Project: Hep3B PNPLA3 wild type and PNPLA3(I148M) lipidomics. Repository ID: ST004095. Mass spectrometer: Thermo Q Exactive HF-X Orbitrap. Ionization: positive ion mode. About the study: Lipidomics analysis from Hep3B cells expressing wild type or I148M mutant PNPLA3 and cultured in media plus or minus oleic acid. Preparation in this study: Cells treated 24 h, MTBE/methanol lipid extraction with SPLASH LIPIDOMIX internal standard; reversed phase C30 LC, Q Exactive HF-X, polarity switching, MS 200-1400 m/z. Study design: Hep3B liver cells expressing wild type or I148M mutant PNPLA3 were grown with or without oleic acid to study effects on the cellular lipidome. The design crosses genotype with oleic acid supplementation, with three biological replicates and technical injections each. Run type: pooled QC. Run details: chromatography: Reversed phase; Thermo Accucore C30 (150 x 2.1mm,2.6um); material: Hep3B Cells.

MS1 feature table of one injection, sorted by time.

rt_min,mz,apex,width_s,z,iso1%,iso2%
11.78,1506.222,5.7e6,9,1,84,50
11.78,760.710,1.8e6,11,-,-,-
11.78,827.561,1.6e6,17,-,-,-
11.78,1567.149,1.4e6,12,-,-,-
11.78,753.991,1.2e6,11,-,-,-
11.78,892.589,1.2e6,6,-,-,-
11.78,856.582,8.1e5,5,-,-,-
11.79,1592.163,1.3e6,16,-,-,-
11.79,1533.152,1.3e6,11,-,-,-
11.79,753.234,1.2e6,13,2,101,-
11.79,797.650,1.2e6,14,-,-,-
11.79,886.631,9.8e5,8,-,-,-
11.81,1537.192,5.7e6,10,1,88,37
11.81,784.669,3.3e6,14,-,-,-
11.81,1478.113,1.2e6,20,-,-,-
11.81,313.273,7.4e5,11,-,-,-
11.82,1568.161,2.1e6,9,-,-,-
11.82,751.600,2.0e6,11,-,-,-
11.82,1554.145,1.4e6,14,-,-,-
11.82,1486.164,1.4e6,12,-,-,-
11.82,1561.185,1.4e6,7,1,89,-
11.84,1499.175,5.4e6,10,1,95,43
11.84,759.692,3.6e6,10,-,-,-
11.84,826.559,2.9e6,15,-,-,-
11.84,1052.708,2.7e6,9,1,61,30
11.84,778.200,2.6e6,15,-,-,-
11.84,1492.130,2.1e6,11,1,90,-
11.84,831.570,1.5e6,24,-,-,-
11.84,848.615,1.3e6,15,-,-,-
11.85,740.642,2.3e6,13,-,-,-
11.85,822.540,1.9e6,29,-,-,-
11.85,792.061,1.1e6,13,-,-,-
11.85,1591.160,7.8e5,13,-,-,-
11.87,752.571,2.5e6,12,-,-,-
11.87,818.605,2.4e6,31,-,-,-
11.87,788.595,1.7e6,13,-,-,-
11.87,1593.165,1.2e6,13,1,128,-
11.87,1572.114,7.8e5,10,-,-,-
11.88,784.649,4.8e6,5,-,-,-
11.88,1530.148,3.8e6,11,1,91,51
11.88,1495.142,2.2e6,18,-,-,-
11.88,570.547,1.8e6,9,1,45,-
11.88,741.633,1.1e6,14,-,-,-
11.88,302.791,8.2e5,32,-,-,-
11.88,746.197,7.5e5,13,-,-,-
11.88,1564.209,7.2e5,8,-,-,-
11.90,1556.162,2.2e6,11,-,-,-
11.90,1545.159,1.2e6,10,-,-,-
11.90,1494.136,1.1e6,11,-,-,-
11.91,830.567,2.4e6,24,-,-,-
11.91,710.559,1.5e6,6,-,-,-
11.91,1489.102,1.2e6,13,-,-,-
11.91,1528.119,1.1e6,7,-,-,-
11.91,803.578,1.0e6,9,-,-,-
11.91,852.572,9.3e5,24,-,-,-
11.91,744.606,6.8e5,9,-,-,-
11.93,341.305,2.9e6,12,1,25,-
11.93,1552.128,2.1e6,15,-,-,-
11.93,1580.160,8.2e5,15,-,-,-
11.94,1557.163,2.0e6,11,1,57,-
11.94,777.562,1.8e6,6,-,-,-
11.94,795.597,1.3e6,6,-,-,-
11.94,868.588,8.2e5,4,-,-,-
11.95,339.289,4.4e6,12,1,29,-
11.95,601.519,4.3e6,10,1,44,-
11.95,820.609,3.8e6,9,1,48,-
11.95,367.320,2.8e6,10,-,-,-
11.95,819.609,1.8e6,13,-,-,-
11.95,702.536,1.4e6,32,-,-,-
11.95,743.603,1.3e6,15,-,-,-
11.95,778.901,8.9e5,10,-,-,-
11.95,772.781,7.7e5,8,-,-,-
11.95,803.896,7.7e5,18,-,-,-
11.95,765.523,7.1e5,6,-,-,-
11.95,1525.195,6.5e5,10,-,-,-
11.97,1550.116,2.3e6,10,1,99,-
11.97,819.571,2.1e6,12,-,-,-
11.97,1508.068,1.9e6,6,1,75,94
11.97,1488.098,1.4e6,10,-,-,-
11.97,1524.098,1.1e6,16,1,77,-
11.97,760.370,9.1e5,4,-,-,-
11.97,766.344,9.0e5,6,-,-,-
11.98,1512.098,2.7e6,8,1,85,94
11.98,1519.147,2.4e6,11,1,93,70
11.98,563.503,1.8e6,9,-,-,-
11.98,807.637,1.2e6,7,-,-,-
11.98,564.507,1.1e6,8,-,-,-
12.00,889.579,7.2e6,6,1,56,23
12.00,1532.065,2.6e6,6,1,113,-
12.00,1538.106,2.0e6,10,1,113,-
12.00,1655.109,1.6e6,4,1,71,79
12.00,1574.112,1.1e6,7,1,114,-
12.00,1472.068,7.0e5,10,1,125,-
12.01,818.568,3.6e6,13,-,-,-
12.01,653.550,2.5e6,6,1,34,-
12.01,911.563,1.4e6,7,-,-,-
12.01,1558.080,1.2e6,5,1,93,-
12.01,665.460,7.9e5,8,-,-,-
12.03,930.606,2.7e6,7,1,59,-
12.03,913.578,1.0e6,7,-,-,-
12.03,1582.177,6.7e5,9,-,-,-
12.03,823.543,6.4e5,9,-,-,-
12.04,1553.132,1.4e6,19,-,-,-
12.04,1478.113,7.9e5,6,-,-,-
12.04,1566.144,7.0e5,4,-,-,-
12.04,1517.130,6.5e5,10,-,-,-
12.06,651.534,1.2e6,15,1,57,-
12.06,1560.095,8.7e5,9,1,70,98
12.06,1564.125,7.5e5,13,-,-,-
12.06,1548.097,5.6e5,11,-,-,-
12.07,627.534,5.5e6,10,1,47,-
12.07,790.536,3.6e6,8,1,40,-
12.07,589.518,3.3e6,9,1,37,-
12.07,1537.100,1.3e6,10,-,-,-
12.07,1498.081,1.2e6,10,1,66,84
12.07,850.560,1.1e6,10,-,-,-
12.07,1496.073,8.4e5,12,-,-,-
12.07,788.596,7.6e5,10,-,-,-
12.08,832.582,6.6e6,33,-,-,-
12.08,692.559,3.8e6,22,1,43,12
12.08,686.202,1.4e6,7,-,-,-
12.08,752.520,1.2e6,7,-,-,-
12.08,700.527,6.9e5,8,-,-,-
12.10,792.590,6.3e6,23,1,55,-
12.10,684.202,2.2e6,10,-,-,-
12.10,685.203,1.7e6,9,-,-,-
12.10,810.530,9.1e5,4,-,-,-
12.10,1502.109,8.0e5,9,-,-,-
12.11,1523.088,1.0e6,8,-,-,-
12.11,496.421,9.5e5,31,-,-,-
12.11,639.534,9.2e5,8,-,-,-
12.11,1292.048,7.1e5,5,-,-,-
12.11,1333.082,6.6e5,6,-,-,-
12.11,695.645,6.5e5,4,-,-,-
12.11,766.348,5.8e5,7,-,-,-
12.13,512.416,9.6e5,31,-,-,-
12.13,730.682,6.6e5,7,-,-,-
12.14,264.268,4.0e6,8,1,22,-
12.14,502.498,4.0e6,7,1,38,-
12.14,713.655,3.0e6,9,1,56,-
12.14,1306.064,1.4e6,7,1,81,27
12.14,707.605,1.2e6,18,-,-,-
12.14,668.617,1.2e6,24,1,25,-
12.14,282.279,1.1e6,8,-,-,-
12.14,1501.100,9.0e5,11,-,-,-
12.14,672.525,8.7e5,26,-,-,-
12.14,1528.122,7.1e5,5,-,-,-
12.14,849.621,6.1e5,19,-,-,-
12.14,582.509,5.9e5,10,-,-,-
12.16,716.558,4.7e6,24,1,43,-
12.16,613.519,4.3e6,7,1,46,-
12.16,576.475,2.8e6,7,1,37,-
12.16,1076.031,2.2e6,3,1,48,-
12.16,658.510,1.4e6,27,-,-,-
12.16,1124.977,1.0e6,9,1,74,-
12.16,600.468,1.0e6,24,-,-,-
12.16,1344.079,9.4e5,7,1,98,-
12.16,890.656,7.5e5,5,-,-,-
12.16,565.519,6.4e5,9,-,-,-
12.16,384.326,6.2e5,21,-,-,-
12.16,1635.526,6.1e5,3,-,-,-
12.16,468.389,5.6e5,25,-,-,-
12.17,582.557,3.1e6,6,1,35,-
12.17,1332.080,9.9e5,8,-,-,-
12.17,631.558,6.9e5,7,-,-,-
12.17,1078.725,5.8e5,6,-,-,-
12.19,864.574,1.4e6,10,1,57,-
12.19,687.631,1.1e6,28,-,-,-
12.19,688.521,8.9e5,25,-,-,-
12.22,776.544,5.5e6,13,1,46,15
12.22,591.534,1.7e6,14,-,-,-
12.22,693.686,8.8e5,7,1,42,-
12.22,666.602,8.0e5,22,-,-,-
12.22,901.579,7.6e5,5,-,-,-
12.22,587.464,6.6e5,17,-,-,-
12.22,526.520,6.2e5,6,-,-,-
12.23,918.606,2.5e6,6,1,49,26
12.23,837.547,2.0e6,14,-,-,-
12.23,886.632,2.0e6,13,1,55,-
12.23,641.550,1.7e6,6,1,48,21
12.23,584.473,1.2e6,25,1,40,-
12.23,718.646,9.1e5,28,1,60,-
12.23,658.540,8.5e5,11,1,57,-
12.24,702.651,1.0e6,57,-,-,-
12.24,723.511,8.4e5,16,-,-,-
12.26,665.655,2.0e6,27,1,50,-
12.26,313.321,8.2e5,12,-,-,-
12.26,663.495,6.0e5,6,-,-,-
12.26,617.550,5.8e5,8,-,-,-
12.27,667.613,1.9e6,26,-,-,-
12.27,719.609,9.2e5,13,-,-,-
12.27,833.653,8.1e5,11,-,-,-
12.27,720.610,7.6e5,12,-,-,-
12.27,772.649,7.4e5,9,-,-,-
12.29,844.584,2.3e6,8,1,59,-
12.29,729.660,1.3e6,15,-,-,-
12.29,699.603,9.6e5,35,-,-,-
12.29,592.538,8.0e5,13,-,-,-
12.29,802.561,6.4e5,16,-,-,-
12.29,527.435,5.9e5,29,-,-,-
